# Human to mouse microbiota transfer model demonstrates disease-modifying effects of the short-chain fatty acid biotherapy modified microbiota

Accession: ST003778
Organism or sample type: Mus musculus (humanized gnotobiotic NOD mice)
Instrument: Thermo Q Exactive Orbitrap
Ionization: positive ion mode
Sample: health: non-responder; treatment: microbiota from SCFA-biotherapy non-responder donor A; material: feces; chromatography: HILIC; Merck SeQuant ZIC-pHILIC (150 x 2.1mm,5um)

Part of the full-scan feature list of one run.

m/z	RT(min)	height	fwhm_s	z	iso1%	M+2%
345.1451	5.36	9.2e5	43	-	-	-
509.4040	5.38	1.0e6	60	-	-	-
441.2028	5.38	8.8e5	12	-	-	-
423.3627	5.39	2.4e6	57	-	-	-
492.3764	5.39	1.6e6	52	-	-	-
459.3821	5.39	1.6e6	57	1	32	-
273.0872	5.39	1.2e6	27	-	-	-
254.1839	5.39	1.2e6	28	-	-	-
234.1342	5.39	9.4e5	82	-	-	-
104.0708	5.41	1.2e6	29	-	-	-
472.3509	5.41	1.1e6	17	-	-	-
624.4476	5.41	1.1e6	41	-	-	-
270.1339	5.42	1.6e6	40	-	-	-
212.1373	5.42	9.2e5	44	-	-	-
519.3309	5.44	9.9e5	30	-	-	-
171.1132	5.47	2.6e6	85	-	-	-
478.2383	5.47	9.9e5	47	-	-	-
111.0444	5.48	9.8e5	83	-	-	-
223.1698	5.50	2.5e6	45	-	-	-
476.4109	5.50	9.7e5	57	-	-	-
473.3632	5.51	4.7e6	68	1	39	-
475.3777	5.51	1.4e6	51	-	-	-
406.2090	5.51	1.1e6	19	-	-	-
437.3422	5.54	1.0e6	65	-	-	-
121.0651	5.56	1.5e6	45	-	-	-
284.1257	5.60	1.3e6	69	-	-	-
264.1235	5.60	1.2e6	67	-	-	-
141.1138	5.68	1.6e6	106	-	-	-
317.1717	5.71	1.3e6	51	-	-	-
508.4010	5.73	2.2e6	61	-	-	-
290.1021	5.85	8.8e5	39	-	-	-
454.2382	5.86	1.4e6	47	-	-	-
273.1236	5.86	8.7e5	27	-	-	-
231.1707	5.88	1.6e6	15	-	-	-
338.1731	5.88	1.5e6	35	-	-	-
407.1842	5.88	9.0e5	44	-	-	-
240.1236	5.89	3.5e6	97	-	-	-
334.1290	5.89	1.6e6	17	-	-	-
250.1079	5.89	1.0e6	66	-	-	-
274.1291	5.91	1.3e6	110	-	-	-
276.1451	5.91	1.1e6	41	-	-	-
306.0976	5.91	1.1e6	26	-	-	-
394.1501	5.91	1.0e6	19	-	-	-
405.1665	5.91	8.9e5	30	-	-	-
345.1453	5.91	8.7e5	27	-	-	-
253.0711	5.92	3.3e6	88	-	-	-
184.0610	5.92	1.9e6	26	-	-	-
350.1238	5.92	1.3e6	19	-	-	-
277.1184	5.92	1.1e6	28	-	-	-
227.1284	5.92	1.0e6	47	-	-	-
171.0657	5.92	9.1e5	30	-	-	-
317.1143	5.92	9.0e5	43	-	-	-
216.1236	5.94	2.0e6	76	-	-	-
278.1021	5.94	1.4e6	50	-	-	-
128.0709	5.94	1.1e6	96	-	-	-
144.1023	5.94	9.9e5	35	-	-	-
325.1546	5.95	3.1e6	45	-	-	-
255.0859	5.95	3.0e6	83	-	-	-
292.1178	5.95	2.1e6	75	-	-	-
238.1079	5.95	1.6e6	98	-	-	-
362.1237	5.95	1.4e6	44	-	-	-
264.0869	5.95	1.3e6	30	-	-	-
320.1129	5.95	1.3e6	40	-	-	-
186.1131	5.95	1.2e6	31	-	-	-
272.1131	5.97	3.9e6	77	-	-	-
231.1342	5.97	1.9e6	67	-	-	-
253.1186	5.97	1.6e6	29	-	-	-
312.1434	5.97	1.5e6	15	-	-	-
252.0869	5.97	1.5e6	77	-	-	-
293.1133	5.97	1.3e6	32	-	-	-
198.1132	5.97	1.2e6	46	-	-	-
276.1083	5.97	1.1e6	44	-	-	-
364.1874	5.97	8.7e5	49	-	-	-
280.1176	5.98	1.9e6	85	-	-	-
282.1326	5.98	1.7e6	49	-	-	-
315.1554	5.98	1.4e6	24	-	-	-
325.0920	5.98	1.3e6	57	-	-	-
242.1141	5.98	1.3e6	53	-	-	-
201.0764	5.98	1.1e6	40	-	-	-
252.1234	5.98	1.1e6	46	-	-	-
314.1593	5.98	9.0e5	79	-	-	-
230.1392	5.98	8.9e5	20	-	-	-
203.1395	6.00	2.8e6	66	-	-	-
310.1286	6.00	2.5e6	100	-	-	-
210.0767	6.00	1.7e6	35	-	-	-
265.1187	6.00	1.6e6	40	-	-	-
368.1336	6.00	1.2e6	14	-	-	-
302.1234	6.00	1.1e6	38	-	-	-
194.0823	6.00	1.0e6	95	-	-	-
305.1497	6.00	8.7e5	51	-	-	-
240.0873	6.01	1.9e6	82	-	-	-
198.0767	6.01	1.5e6	55	-	-	-
232.1185	6.01	1.4e6	65	-	-	-
300.1439	6.01	1.2e6	57	-	-	-
370.1499	6.01	1.1e6	40	-	-	-
271.1662	6.01	1.0e6	52	-	-	-
212.1498	6.01	9.9e5	10	-	-	-
255.1548	6.01	9.2e5	41	-	-	-
324.1078	6.01	9.1e5	62	-	-	-
256.1183	6.03	2.4e6	99	-	-	-
324.1430	6.03	2.3e6	98	-	-	-
236.0925	6.03	2.0e6	54	-	-	-
298.1281	6.03	1.8e6	44	-	-	-
229.1553	6.03	1.8e6	86	-	-	-
130.0866	6.03	1.7e6	43	-	-	-
309.1438	6.03	1.6e6	52	-	-	-
282.0966	6.03	1.4e6	53	-	-	-
218.0930	6.03	1.2e6	23	-	-	-
174.0766	6.03	1.2e6	59	-	-	-
286.1285	6.03	1.1e6	54	-	-	-
368.1704	6.03	1.1e6	15	-	-	-
152.0710	6.03	1.0e6	37	-	-	-
258.1341	6.04	2.7e6	56	-	-	-
296.1127	6.04	2.3e6	94	-	-	-
273.0756	6.04	2.2e6	32	-	-	-
214.1080	6.04	1.9e6	94	-	-	-
339.1546	6.04	1.8e6	20	-	-	-
304.1395	6.04	1.3e6	41	-	-	-
354.1546	6.04	1.3e6	38	-	-	-
361.1401	6.04	1.1e6	60	-	-	-
204.1237	6.04	1.0e6	45	-	-	-
239.1031	6.04	9.8e5	43	-	-	-
260.1612	6.04	9.5e5	34	-	-	-
342.1539	6.06	2.3e6	46	-	-	-
202.1080	6.06	1.7e6	70	-	-	-
241.0708	6.06	1.5e6	42	-	-	-
351.1682	6.06	1.5e6	39	-	-	-
217.0642	6.06	1.4e6	48	-	-	-
328.1391	6.06	1.3e6	30	-	-	-
140.0709	6.06	1.2e6	47	-	-	-
269.1136	6.06	1.2e6	43	-	-	-
144.0659	6.06	1.1e6	34	-	-	-
246.0979	6.06	9.4e5	48	-	-	-
220.1185	6.06	8.8e5	47	-	-	-
615.4042	6.06	8.7e5	58	-	-	-
472.3513	6.06	8.7e5	11	-	-	-
225.1237	6.07	3.6e6	93	-	-	-
266.1024	6.07	2.1e6	49	-	-	-
295.1287	6.07	1.6e6	43	-	-	-
287.1610	6.07	1.4e6	43	-	-	-
294.1328	6.07	1.4e6	46	-	-	-
314.1234	6.07	1.3e6	105	-	-	-
226.1190	6.07	1.1e6	90	-	-	-
441.1879	6.07	9.6e5	26	-	-	-
254.1027	6.09	2.5e6	82	-	-	-
222.0767	6.09	2.0e6	62	-	-	-
365.1448	6.09	1.7e6	52	-	-	-
192.1388	6.09	1.2e6	74	-	-	-
393.1671	6.09	9.2e5	18	-	-	-
219.0870	6.10	3.7e6	82	-	-	-
281.1500	6.10	3.2e6	42	-	-	-
172.0973	6.10	2.2e6	73	-	-	-
186.0767	6.10	2.1e6	66	-	-	-
267.1341	6.10	2.1e6	69	-	-	-
340.1385	6.10	1.8e6	27	-	-	-
224.1035	6.10	1.6e6	69	-	-	-
375.1766	6.10	1.1e6	42	-	-	-
379.1508	6.10	1.0e6	38	-	-	-
248.0924	6.12	2.5e6	33	-	-	-
244.1185	6.12	2.4e6	60	-	-	-
283.1421	6.12	2.3e6	54	-	-	-
196.0974	6.12	2.2e6	84	-	-	-
255.1342	6.12	1.8e6	87	-	-	-
271.1292	6.12	1.5e6	25	-	-	-
228.1235	6.12	1.5e6	53	-	-	-
263.1030	6.12	1.4e6	49	-	-	-
258.0976	6.12	1.0e6	36	-	-	-
251.1030	6.12	8.8e5	48	-	-	-
272.0640	6.13	4.1e6	58	-	-	-
127.0389	6.13	3.3e6	95	-	-	-
284.1117	6.13	2.0e6	33	-	-	-
262.1654	6.13	1.6e6	49	-	-	-
262.1075	6.13	1.4e6	46	-	-	-
234.0773	6.13	1.3e6	111	-	-	-
262.1294	6.13	1.0e6	45	-	-	-
356.1334	6.13	8.8e5	31	-	-	-
229.1185	6.15	1.7e6	59	-	-	-
311.1832	6.15	8.7e5	93	-	-	-
270.0976	6.16	3.0e6	112	-	-	-
294.0971	6.16	2.6e6	55	-	-	-
326.1231	6.16	1.4e6	52	-	-	-
308.1122	6.16	1.4e6	58	-	-	-
288.1436	6.16	1.3e6	46	-	-	-
197.0927	6.16	9.3e5	64	-	-	-
214.1187	6.16	9.2e5	77	-	-	-
190.1079	6.18	1.5e6	61	-	-	-
273.1451	6.18	1.4e6	45	-	-	-
213.0987	6.18	1.2e6	51	-	-	-
312.1079	6.19	3.8e6	61	-	-	-
285.1573	6.19	2.6e6	53	-	-	-
184.0974	6.21	1.3e6	58	-	-	-
256.1300	6.21	1.2e6	40	-	-	-
154.0867	6.21	8.7e5	46	-	-	-
182.0817	6.22	1.9e6	57	-	-	-
241.1181	6.22	1.5e6	47	-	-	-
212.1039	6.22	1.1e6	73	-	-	-
353.1422	6.22	1.0e6	18	-	-	-
188.0924	6.24	1.3e6	84	-	-	-
281.0922	6.26	2.9e6	52	-	-	-
183.1135	6.26	9.8e5	48	-	-	-
